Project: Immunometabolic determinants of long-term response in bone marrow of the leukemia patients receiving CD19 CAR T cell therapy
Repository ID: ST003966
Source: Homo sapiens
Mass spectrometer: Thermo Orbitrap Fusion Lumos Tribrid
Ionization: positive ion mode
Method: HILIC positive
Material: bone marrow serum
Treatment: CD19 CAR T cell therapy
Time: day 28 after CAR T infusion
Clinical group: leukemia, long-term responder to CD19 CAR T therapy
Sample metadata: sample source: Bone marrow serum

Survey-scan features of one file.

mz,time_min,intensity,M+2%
279.1703,5.41,5.7e5,-
552.4013,5.41,5.6e5,-
300.1998,5.41,5.3e5,-
388.3057,5.41,3.9e5,-
550.3862,5.42,1.7e6,-
328.2482,5.42,1.5e6,-
98.9841,5.42,9.7e5,-
124.9998,5.42,8.3e5,-
538.3861,5.42,6.0e5,-
289.2205,5.42,4.9e5,-
572.3696,5.42,4.5e5,-
100.0505,5.42,4.3e5,-
172.0869,5.42,3.6e5,-
116.1070,5.42,2.2e5,-
570.3539,5.43,8.3e5,-
165.1386,5.43,2.7e5,-
262.1915,5.43,2.2e5,-
88.0505,5.43,2.0e5,-
548.3683,5.44,1.2e6,-
386.2900,5.44,7.9e5,-
131.0919,5.44,5.2e5,-
87.0916,5.44,3.7e5,-
338.2327,5.44,3.4e5,-
131.0947,5.44,2.7e5,-
104.1069,5.45,1.4e6,-
506.3598,5.45,6.9e5,-
271.2421,5.45,4.4e5,-
580.4083,5.46,1.4e6,-
302.2327,5.46,7.2e5,-
178.2910,5.47,1.7e6,-
466.3295,5.48,1.9e6,-
508.3405,5.48,1.3e6,-
502.3243,5.48,6.5e5,-
356.2280,5.48,4.2e5,-
124.0841,5.49,1.7e6,-
464.3137,5.49,1.2e6,-
281.1051,5.49,8.0e5,-
219.0570,5.49,7.7e5,-
534.2950,5.49,7.2e5,-
242.2229,5.49,6.9e5,-
124.3352,5.49,5.9e5,-
118.1226,5.50,1.1e6,-
513.3378,5.50,5.7e5,-
124.3374,5.50,5.7e5,-
118.0862,5.50,4.8e5,-
339.2894,5.52,4.8e5,-
100.0505,5.52,3.2e5,-
162.0662,5.52,2.7e5,-
190.0975,5.52,2.5e5,-
174.1026,5.52,1.8e5,-
377.1664,5.53,4.8e5,-
210.1601,5.53,4.3e5,-
414.3215,5.53,2.8e5,-
492.3087,5.53,2.7e5,-
352.3057,5.53,2.5e5,-
218.0925,5.53,2.4e5,-
360.2744,5.53,2.4e5,-
94.1356,5.53,2.3e5,-
116.1070,5.53,2.2e5,-
115.1229,5.53,1.9e5,-
349.1381,5.53,1.7e5,-
337.2738,5.53,7.7e5,-
490.2906,5.53,7.6e5,-
156.1131,5.53,6.8e5,-
312.2172,5.53,6.7e5,-
298.1148,5.53,6.2e5,-
361.1832,5.53,4.1e5,-
166.0723,5.53,4.1e5,-
358.2589,5.53,3.9e5,-
306.2793,5.53,3.6e5,-
229.0038,5.53,2.8e5,-
285.0945,5.53,2.6e5,-
336.1356,5.53,2.6e5,-
322.2952,5.53,1.8e5,-
157.1336,5.53,1.8e5,-
627.5342,5.54,1.8e6,19
83.0603,5.54,9.9e5,-
313.2739,5.54,5.2e5,-
412.3058,5.54,4.6e5,-
118.0651,5.54,4.5e5,-
528.3070,5.54,3.8e5,-
238.1439,5.54,3.2e5,-
267.2067,5.54,3.0e5,-
87.0916,5.54,2.6e5,-
88.0505,5.54,2.5e5,-
115.0866,5.54,2.5e5,-
226.1803,5.54,2.5e5,-
187.0978,5.54,2.3e5,-
172.0869,5.54,2.3e5,-
533.2546,5.54,2.3e5,-
137.0458,5.54,2.0e5,-
296.1495,5.54,1.8e5,-
261.0674,5.54,1.7e5,-
158.1539,5.55,1.5e6,-
305.1974,5.55,1.2e6,-
341.3048,5.55,4.1e5,-
146.0601,5.55,3.7e5,-
111.0916,5.55,3.5e5,-
130.1590,5.55,3.2e5,-
177.1387,5.55,3.1e5,-
524.2743,5.55,3.1e5,-
144.0808,5.55,2.7e5,-
91.0542,5.55,2.2e5,-
165.1386,5.55,1.8e5,-
114.0913,5.55,1.8e5,-
99.0553,5.55,1.7e5,-
721.5067,5.55,1.7e5,-
504.3071,5.56,1.2e6,-
388.3056,5.56,1.2e6,-
400.2541,5.56,6.4e5,-
599.5034,5.56,5.8e5,-
228.0198,5.56,3.4e5,-
300.2171,5.56,3.3e5,-
239.1490,5.56,3.1e5,-
445.1774,5.56,2.5e5,-
305.2688,5.56,2.1e5,-
460.2035,5.56,2.1e5,-
525.2795,5.56,1.8e5,-
443.2905,5.56,1.7e5,-
603.5344,5.57,1.1e6,19
101.1073,5.57,6.2e5,-
339.2892,5.57,4.9e5,-
601.5183,5.57,3.1e5,-
560.3343,5.57,1.7e5,-
386.2901,5.58,9.4e5,-
336.1919,5.58,1.7e5,-
575.5031,5.59,1.3e6,-
130.0651,5.59,1.3e6,-
337.2738,5.59,8.0e5,-
500.2751,5.59,7.5e5,-
440.2773,5.59,6.7e5,-
577.5178,5.59,5.9e5,-
457.3037,5.59,1.9e5,-
145.0760,5.59,1.9e5,-
585.2705,5.60,1.4e6,-
540.3657,5.60,9.1e5,-
317.1571,5.60,5.9e5,-
444.2803,5.60,5.1e5,-
313.2738,5.60,4.9e5,-
444.3796,5.60,3.7e5,-
384.2743,5.60,3.2e5,-
295.1753,5.60,2.6e5,-
405.2094,5.60,2.2e5,-
330.2275,5.60,1.8e5,-
125.1073,5.61,1.1e6,-
140.0019,5.61,8.3e5,-
452.2770,5.61,5.4e5,-
144.9821,5.61,3.7e5,-
549.4876,5.61,2.6e5,-
220.1333,5.61,2.4e5,-
74.0982,5.61,2.0e5,-
92.0369,5.61,1.7e5,-
448.3057,5.63,6.8e5,-
105.0658,5.63,6.1e5,-
221.0922,5.63,5.3e5,-
538.3500,5.63,1.9e5,-
163.0502,5.63,1.7e5,-
241.2038,5.64,4.4e5,-
87.0553,5.64,3.3e5,-
478.1970,5.64,2.5e5,-
126.0662,5.64,2.4e5,-
441.2401,5.65,1.1e6,-
476.2768,5.65,1.0e6,-
360.2744,5.65,7.4e5,-
287.2371,5.65,6.4e5,-
488.3063,5.65,3.8e5,-
332.2432,5.65,3.7e5,-
182.1652,5.65,3.2e5,-
217.1047,5.65,3.2e5,-
269.2265,5.65,2.6e5,-
318.1272,5.65,2.6e5,-
179.0353,5.65,1.8e5,-
124.0869,5.66,1.3e6,-
361.2741,5.66,7.7e5,-
481.2323,5.66,6.7e5,-
98.9842,5.66,3.0e5,-
172.0869,5.66,2.2e5,-
83.0604,5.67,8.3e5,-
419.2558,5.67,3.4e5,-
339.2893,5.67,3.2e5,-
317.1431,5.67,2.8e5,-
358.2588,5.67,2.6e5,-
420.2042,5.67,2.5e5,-
197.1284,5.67,2.4e5,-
534.3164,5.67,2.2e5,-
120.0655,5.67,2.1e5,-
583.2546,5.68,1.9e6,-
125.1073,5.68,8.8e5,-
581.2392,5.68,3.0e5,-
273.1309,5.68,2.5e5,-
532.3324,5.68,1.9e5,-
160.0869,5.68,1.7e5,-
417.2403,5.69,6.9e5,-
337.2738,5.69,6.0e5,-
435.2505,5.69,3.4e5,-
452.2772,5.69,2.8e5,-
457.2331,5.69,2.3e5,-
263.2370,5.69,1.8e5,-
393.2401,5.70,3.8e5,-
170.1288,5.71,6.8e5,-
236.1761,5.71,1.9e5,-
130.0611,5.72,7.9e5,-
153.0407,5.72,5.2e5,-
264.0494,5.72,4.2e5,-
227.0906,5.72,3.8e5,-
332.2081,5.72,2.9e5,-
473.1612,5.72,2.8e5,-
451.1795,5.72,2.8e5,-
153.0538,5.72,2.1e5,-
124.0869,5.73,1.6e6,-
125.1073,5.73,7.7e5,-
395.0527,5.73,2.2e5,-
274.2012,5.73,1.9e5,-
73.0760,5.73,1.8e5,-
459.2505,5.74,1.4e6,-
240.1020,5.74,7.2e5,-
441.2400,5.74,4.5e5,-
291.2532,5.74,3.8e5,-
287.2370,5.74,3.5e5,-
158.1539,5.75,1.6e6,-
86.0964,5.75,7.2e5,-
508.3743,5.75,4.8e5,-
402.2851,5.75,3.5e5,-
675.4068,5.75,2.1e5,-
472.3031,5.76,1.5e6,-
467.3476,5.76,7.0e5,-
339.2682,5.76,5.1e5,-
330.2276,5.76,2.3e5,-
419.2558,5.76,1.9e5,-
234.1966,5.76,1.9e5,-
321.2576,5.76,1.9e5,-
479.2282,5.76,1.7e5,-
151.0866,5.77,1.8e6,-
416.3160,5.77,1.7e6,-
178.2899,5.77,2.8e5,-
302.1963,5.77,2.6e5,-
438.2981,5.77,1.8e5,-
526.2645,5.77,8.0e5,-
463.2325,5.77,6.2e5,-
271.1654,5.77,2.7e5,-
462.2679,5.77,1.8e5,-
332.2433,5.78,1.1e6,-
417.2402,5.78,3.5e5,-
457.2332,5.78,1.8e5,-
299.1392,5.79,9.1e5,-
377.1453,5.79,2.6e5,-
72.0807,5.79,2.1e5,-
207.2068,5.79,2.1e5,-
190.0499,5.80,5.4e5,-
585.2705,5.80,5.1e5,-
393.2400,5.80,2.8e5,-
102.9753,5.80,2.2e5,-
272.1855,5.82,2.1e5,-
139.9879,5.82,2.0e5,-
200.0230,5.82,1.9e5,-
140.0019,5.83,1.2e6,-
181.0285,5.83,8.9e5,-
120.0807,5.83,7.5e5,-
416.3161,5.83,4.6e5,-
342.2121,5.83,4.0e5,-
157.9746,5.83,2.5e5,-
435.2200,5.83,2.2e5,-
119.1260,5.83,2.2e5,-
158.0125,5.83,2.0e5,-
199.0012,5.84,1.0e6,43
248.1700,5.84,6.0e5,-
347.1677,5.84,5.3e5,-
386.2385,5.84,5.0e5,-
458.3477,5.84,3.1e5,-
391.1941,5.84,3.1e5,-
518.3174,5.84,2.2e5,-
129.1022,5.85,9.3e5,-
430.2647,5.85,4.9e5,-
303.1416,5.85,4.1e5,-
474.2907,5.85,3.0e5,-
444.3797,5.85,2.1e5,-
180.1019,5.85,1.8e5,-
291.0702,5.86,8.7e5,-
118.0862,5.86,5.6e5,-
149.0961,5.86,3.4e5,-
156.9840,5.86,3.1e5,-
152.0473,5.86,2.9e5,-
261.0677,5.86,2.8e5,-
490.2072,5.86,2.3e5,-
220.1081,5.86,1.9e5,-
337.1428,5.86,1.8e5,-
327.1412,5.86,1.7e5,-
269.0881,5.87,1.2e6,-
532.2515,5.87,7.1e5,8
83.0603,5.87,6.9e5,-
126.1364,5.87,5.4e5,-
281.1132,5.87,3.6e5,-
281.1594,5.87,2.9e5,-
512.2852,5.87,2.7e5,-
298.1862,5.87,2.2e5,-
81.0447,5.88,4.2e5,-
524.2490,5.88,2.5e5,-
85.0760,5.89,2.2e5,-
257.1497,5.89,1.8e5,-
258.1701,5.89,1.7e5,-
115.0865,5.91,2.4e5,-
456.3320,5.91,1.9e5,-
107.0490,5.92,3.8e5,-
126.0913,5.93,3.3e5,-
106.0861,5.94,3.4e5,-
206.1400,5.94,2.6e5,-
265.1771,5.95,1.1e6,-
207.1240,5.95,2.0e5,-
172.0968,5.97,1.7e6,-
126.0913,5.97,1.2e6,-
105.1104,5.98,6.9e5,-
156.1131,5.98,3.8e5,-
272.1857,5.98,1.7e5,-
280.1543,5.99,8.7e5,-
177.0436,6.03,1.1e6,-
338.0503,6.03,7.5e5,-
304.2120,6.03,7.5e5,-
709.0722,6.03,4.6e5,-
181.0376,6.03,3.6e5,-
339.0485,6.03,1.7e5,-
393.0505,6.03,1.7e5,-
179.0406,6.04,1.0e6,-
711.0694,6.04,9.1e5,-
283.0500,6.04,4.1e5,-
102.1277,6.04,2.1e5,-
444.0567,6.04,1.8e5,-
391.0535,6.04,1.7e5,-
713.0664,6.05,1.0e6,79
285.0471,6.05,6.7e5,-
340.0472,6.05,5.9e5,-
717.0603,6.05,4.7e5,-
287.0442,6.05,4.4e5,-
336.0533,6.05,3.2e5,-
342.0442,6.05,2.4e5,-
446.0537,6.05,2.2e5,-
719.0574,6.05,2.1e5,-
319.1653,6.06,2.0e5,-
546.2826,6.07,1.9e5,-
208.1161,6.08,8.5e5,-
207.1128,6.08,7.3e5,-
524.2980,6.08,2.0e5,-
118.0862,6.09,3.0e5,-
328.1966,6.09,1.7e5,-
266.1386,6.10,1.6e6,-
126.1364,6.10,4.7e5,-
254.0594,6.10,1.9e5,-
144.9822,6.11,8.5e5,-
130.0498,6.11,6.3e5,-
146.9804,6.11,3.4e5,-
430.0915,6.11,1.8e5,-
83.0604,6.12,6.4e5,-
170.1288,6.12,4.2e5,-
81.0447,6.12,4.0e5,-
97.0760,6.12,2.6e5,-
117.0481,6.13,2.3e5,-
341.3050,6.13,2.2e5,-
287.1003,6.13,2.0e5,-
537.3659,6.13,1.9e5,-
583.3237,6.13,1.9e5,-
361.2737,6.14,3.7e5,-
603.2927,6.14,3.5e5,-
621.3024,6.14,2.2e5,-
126.1365,6.15,5.2e5,-
339.2893,6.15,2.1e5,-
581.3076,6.15,2.0e5,-
355.2630,6.16,2.6e5,-
199.1012,6.17,1.2e6,4
182.0747,6.17,4.5e5,-
196.0605,6.17,4.4e5,-
267.1432,6.17,2.5e5,-
121.0284,6.17,2.4e5,-
316.0962,6.17,1.9e5,-
124.0869,6.18,7.2e5,-
246.1238,6.18,7.1e5,-
337.2738,6.18,4.3e5,-
579.2926,6.18,3.9e5,-
289.1260,6.18,2.5e5,-
284.1705,6.18,2.2e5,-
266.1655,6.18,1.9e5,-
597.3032,6.18,1.8e5,-
378.1459,6.19,1.5e6,-
86.0964,6.19,3.5e5,-
152.0706,6.19,3.4e5,-
244.1545,6.20,5.0e5,-
287.1004,6.20,4.0e5,-
130.0499,6.20,3.2e5,-
254.0594,6.20,2.9e5,-
430.0915,6.20,2.7e5,-
285.0058,6.20,2.4e5,-
106.0862,6.21,8.4e5,-
531.3165,6.21,2.8e5,-
283.0077,6.21,2.8e5,-
184.0733,6.21,1.9e5,-
591.3175,6.21,1.8e5,-
86.0964,6.23,8.7e5,-
83.0603,6.23,8.1e5,-
146.1176,6.23,3.5e5,-
152.0473,6.23,2.1e5,-
532.2513,6.24,7.0e5,-
100.1121,6.25,3.0e5,-
